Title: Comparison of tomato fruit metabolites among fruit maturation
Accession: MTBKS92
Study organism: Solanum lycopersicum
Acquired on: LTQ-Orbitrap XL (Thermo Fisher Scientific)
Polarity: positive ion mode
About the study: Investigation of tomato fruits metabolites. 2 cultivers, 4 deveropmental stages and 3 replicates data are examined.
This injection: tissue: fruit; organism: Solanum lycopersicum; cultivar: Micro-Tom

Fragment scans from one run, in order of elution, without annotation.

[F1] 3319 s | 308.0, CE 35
```
307.7; 100.0%
289.7; 0.1%
283.9; 0.1%
291.3; 0.1%
98.9; 0.1%
253.9; 0.1%
243.8; 0.1%
168.9; 0.1%
181.9; 0.1%
174.1; 0.1%
177.0; 0.1%
246.0; 0.1%
```

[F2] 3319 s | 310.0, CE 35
```
309.7; 100.0%
```

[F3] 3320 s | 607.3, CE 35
```
607.0; 100.0%
```

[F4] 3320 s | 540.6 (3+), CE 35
```
534.8; 100.0%
736.2; 20.8%
491.0; 2.0%
541.0; 1.7%
737.2; 1.6%
522.6; 1.3%
536.6; 1.3%
582.4; 1.1%
525.4; 1.0%
```

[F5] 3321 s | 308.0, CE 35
```
307.6; 100.0%
265.7; 0.5%
266.8; 0.1%
243.9; 0.1%
279.9; 0.1%
162.8; 0.1%
170.8; 0.1%
272.8; 0.1%
263.8; 0.1%
272.1; 0.1%
247.9; 0.1%
263.0; 0.1%
190.9; 0.1%
261.9; 0.1%
```

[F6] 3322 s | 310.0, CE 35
```
309.7; 100.0%
291.9; 0.1%
252.0; 0.1%
249.8; 0.1%
209.1; 0.1%
263.8; 0.1%
290.9; 0.1%
181.1; 0.1%
225.0; 0.1%
159.8; 0.1%
```

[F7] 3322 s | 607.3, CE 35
```
607.0; 100.0%
```

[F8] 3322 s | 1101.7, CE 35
```
666.0; 100.0%
664.9; 62.0%
1044.1; 56.1%
1084.3; 52.1%
893.2; 25.2%
647.1; 14.7%
648.0; 14.2%
892.0; 13.8%
1043.4; 10.3%
860.1; 7.9%
485.1; 7.1%
486.0; 5.7%
607.0; 5.7%
835.0; 4.1%
```

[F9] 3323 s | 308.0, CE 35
```
307.6; 100.0%
265.7; 0.3%
290.7; 0.1%
290.0; 0.1%
286.9; 0.1%
221.9; 0.1%
152.9; 0.1%
267.0; 0.1%
272.1; 0.1%
298.9; 0.1%
284.8; 0.1%
138.8; 0.1%
279.9; 0.1%
182.0; 0.1%
```

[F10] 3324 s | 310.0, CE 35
```
309.6; 100.0%
267.8; 0.5%
291.8; 0.2%
281.7; 0.1%
289.1; 0.1%
268.8; 0.1%
300.4; 0.1%
264.0; 0.1%
295.7; 0.1%
212.2; 0.1%
252.0; 0.1%
284.1; 0.1%
286.1; 0.1%
190.1; 0.1%
```

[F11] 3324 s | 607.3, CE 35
```
606.9; 100.0%
```

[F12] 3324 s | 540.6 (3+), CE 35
```
534.7; 100.0%
736.3; 20.6%
522.8; 2.2%
491.0; 1.7%
582.6; 1.5%
509.4; 1.3%
1221.3; 1.2%
497.5; 1.0%
```

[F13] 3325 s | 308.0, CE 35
```
265.7; 100.0%
289.9; 22.4%
280.2; 8.2%
236.0; 7.5%
290.8; 7.4%
272.3; 6.8%
263.7; 5.8%
230.2; 5.8%
279.3; 5.6%
186.9; 3.8%
224.0; 3.2%
272.9; 2.9%
243.8; 2.6%
220.0; 2.6%
```

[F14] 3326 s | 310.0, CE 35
```
309.6; 100.0%
267.7; 0.5%
291.9; 0.2%
268.7; 0.1%
291.0; 0.1%
251.7; 0.1%
191.8; 0.1%
234.0; 0.1%
234.9; 0.1%
151.1; 0.1%
182.8; 0.1%
293.0; 0.1%
281.8; 0.1%
172.0; 0.1%
```

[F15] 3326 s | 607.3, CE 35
```
607.0; 100.0%
```

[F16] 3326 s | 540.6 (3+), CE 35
```
534.7; 100.0%
736.2; 19.9%
536.0; 2.1%
491.0; 1.9%
525.3; 1.7%
582.3; 1.6%
522.8; 1.5%
679.7; 1.4%
540.8; 1.4%
1221.2; 1.3%
536.9; 1.1%
509.5; 1.1%
```

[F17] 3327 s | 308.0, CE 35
```
307.6; 100.0%
265.7; 0.4%
289.8; 0.2%
279.9; 0.1%
285.0; 0.1%
123.0; 0.1%
214.8; 0.1%
201.9; 0.1%
266.8; 0.1%
298.7; 0.1%
249.1; 0.1%
273.2; 0.1%
```

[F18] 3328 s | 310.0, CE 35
```
309.6; 100.0%
267.8; 0.3%
267.2; 0.1%
268.8; 0.1%
281.8; 0.1%
292.4; 0.1%
261.8; 0.1%
301.1; 0.1%
235.9; 0.1%
264.8; 0.1%
290.7; 0.1%
276.9; 0.1%
249.9; 0.1%
299.8; 0.1%
```

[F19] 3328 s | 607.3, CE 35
```
607.0; 100.0%
```

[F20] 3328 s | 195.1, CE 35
```
174.8; 100.0%
152.8; 40.4%
```

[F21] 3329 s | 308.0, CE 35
```
307.6; 100.0%
289.9; 0.1%
295.8; 0.1%
291.0; 0.1%
278.9; 0.1%
279.8; 0.1%
263.8; 0.1%
247.3; 0.1%
130.1; 0.1%
155.0; 0.1%
225.9; 0.1%
111.0; 0.1%
255.0; 0.1%
270.3; 0.1%
```

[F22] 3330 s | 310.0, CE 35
```
309.6; 100.0%
292.2; 0.2%
282.1; 0.1%
293.1; 0.1%
251.8; 0.1%
263.9; 0.1%
180.8; 0.1%
282.9; 0.1%
251.1; 0.1%
250.1; 0.1%
280.8; 0.1%
205.9; 0.1%
307.0; 0.1%
166.0; 0.1%
```

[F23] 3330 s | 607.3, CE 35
```
607.0; 100.0%
```

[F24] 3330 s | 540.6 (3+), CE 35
```
534.7; 100.0%
736.2; 22.3%
535.5; 6.2%
536.5; 2.6%
541.0; 2.2%
491.1; 2.0%
582.6; 1.6%
509.4; 1.4%
525.2; 1.3%
522.9; 1.3%
1221.2; 1.2%
679.5; 1.2%
533.2; 1.0%
```

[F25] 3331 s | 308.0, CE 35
```
307.6; 100.0%
265.7; 0.5%
290.8; 0.1%
272.8; 0.1%
280.0; 0.1%
260.2; 0.1%
267.0; 0.1%
98.9; 0.1%
278.3; 0.1%
287.7; 0.1%
261.9; 0.1%
272.1; 0.1%
183.0; 0.1%
236.0; 0.1%
```

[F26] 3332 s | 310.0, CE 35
```
309.7; 100.0%
292.0; 0.2%
289.8; 0.1%
291.3; 0.1%
264.1; 0.1%
268.7; 0.1%
281.9; 0.1%
280.1; 0.1%
251.9; 0.1%
274.3; 0.1%
226.8; 0.1%
266.2; 0.1%
178.0; 0.1%
300.1; 0.1%
```

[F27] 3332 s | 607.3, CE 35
```
607.0; 100.0%
```

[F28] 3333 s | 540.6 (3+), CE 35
```
534.7; 100.0%
736.0; 12.7%
736.6; 9.0%
491.0; 2.1%
582.5; 1.9%
540.9; 1.5%
525.2; 1.4%
522.9; 1.3%
679.7; 1.2%
1221.3; 1.1%
```

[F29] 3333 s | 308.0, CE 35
```
307.7; 100.0%
```

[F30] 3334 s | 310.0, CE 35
```
309.6; 100.0%
291.9; 0.1%
281.8; 0.1%
268.8; 0.1%
291.2; 0.1%
292.8; 0.1%
251.8; 0.1%
263.9; 0.1%
220.8; 0.1%
134.1; 0.1%
201.9; 0.1%
299.8; 0.1%
298.8; 0.1%
120.9; 0.1%
```
